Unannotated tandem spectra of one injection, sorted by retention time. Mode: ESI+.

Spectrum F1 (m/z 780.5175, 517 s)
MINOR: [776.5242 / 601.5182 / 599.5193 / 478.2657 / 476.1821 / 476.1390 / 442.3021 / 441.2910 / 184.0738 / 146.9870]
MAJOR: [780.5203 / 477.2760 / 476.2715]

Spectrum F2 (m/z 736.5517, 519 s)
MINOR: [736.5425 / 340.2542 / 243.1842 / 238.1448 / 229.1586 / 177.1291 / 175.1481 / 161.1347 / 158.0817 / 135.1212 / 133.1050]
MAJOR: [415.3019 / 414.2989 / 339.2686 / 321.2579 / 215.1806 / 201.1655 / 184.0764]

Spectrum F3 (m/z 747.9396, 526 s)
MINOR: [747.9426 / 607.5468 / 605.4923 / 540.8799 / 472.8949 / 470.2967 / 410.8537 / 340.0456 / 336.9339 / 310.9279 / 310.8299 / 270.9727 / 216.9198 / 185.0732 / 158.9665]
MAJOR: [226.9405 / 200.9527 / 184.0739]

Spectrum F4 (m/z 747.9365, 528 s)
MINOR: [747.9342 / 745.5359 / 605.5414 / 476.7996 / 472.9154 / 469.3185 / 421.2184 / 404.9073 / 363.9072 / 352.9030 / 294.9345 / 270.9830 / 226.9567 / 216.9216 / 200.9569 / 185.0772]
MAJOR: [336.9189 / 184.0746]

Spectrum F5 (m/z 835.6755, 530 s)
MINOR: [780.5724 / 778.6207 / 778.5706 / 747.4959 / 656.5787 / 652.3913 / 430.9273 / 362.9199 / 200.9514]
MAJOR: [835.6705 / 777.5976 / 776.5978 / 653.6015 / 653.5711 / 652.6022 / 226.9497 / 184.0729 / 146.9816]

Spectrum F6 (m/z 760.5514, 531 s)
MINOR: [757.5311 / 477.2816 / 476.2730 / 456.2993 / 454.1964 / 436.2711 / 379.2537 / 352.9039 / 226.9513 / 218.9243 / 216.9184 / 200.9542 / 185.0727]
MAJOR: [760.5511 / 758.5365 / 455.2956 / 454.2906 / 184.0746]

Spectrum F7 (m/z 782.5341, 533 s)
MINOR: [725.5034 / 724.4971 / 722.5420 / 601.5092 / 579.5278 / 542.4814 / 476.2003 / 414.2939 / 396.1581 / 355.2366 / 226.9513 / 200.9561 / 146.9846]
MAJOR: [782.5328 / 477.2743 / 476.2767 / 454.2921 / 184.0749]

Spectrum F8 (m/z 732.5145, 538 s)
MINOR: [478.2856 / 478.2490 / 477.1700 / 455.2878 / 454.2879 / 452.2709 / 226.9536 / 200.9517 / 184.0736]
MAJOR: [732.5135 / 477.2774 / 476.2732]

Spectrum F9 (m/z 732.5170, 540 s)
MINOR: [732.5197 / 661.5128 / 478.2816 / 477.2797 / 455.2961 / 436.2794 / 415.3025 / 414.3033 / 226.9539 / 184.0705]
MAJOR: [476.2737 / 454.2929]

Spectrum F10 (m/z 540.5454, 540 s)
MINOR: [538.5475 / 538.5005 / 357.3127 / 336.9352 / 312.2990 / 311.2900 / 284.2707 / 283.2681 / 268.8526 / 264.2631 / 257.2328 / 256.2657 / 135.0024]
MAJOR: [540.5490 / 200.9546]

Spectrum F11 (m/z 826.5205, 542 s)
MINOR: [826.5203 / 762.5551 / 761.5688 / 760.5377 / 760.4609 / 759.3613 / 758.3480 / 478.2709 / 477.1825 / 476.1429 / 226.9547]
MAJOR: [759.5365 / 758.5317 / 477.2757 / 476.2763]

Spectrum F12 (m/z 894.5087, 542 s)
MINOR: [760.5403 / 760.4348 / 759.3642 / 758.3839 / 758.3186 / 478.2482 / 477.2794 / 477.1967 / 476.1842 / 476.1440 / 430.9238 / 420.9102 / 352.9053 / 352.8508 / 226.9564]
MAJOR: [759.5385 / 758.5342 / 476.2730]

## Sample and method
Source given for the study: animalia
Mass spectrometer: maXis
Preparation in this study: Bile extracts, positive mode LC-MS/MS on a Bruker maXis instrument.
This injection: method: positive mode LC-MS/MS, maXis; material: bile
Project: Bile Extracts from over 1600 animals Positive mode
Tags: Bile Acids, Animals, Bile Salts
MassIVE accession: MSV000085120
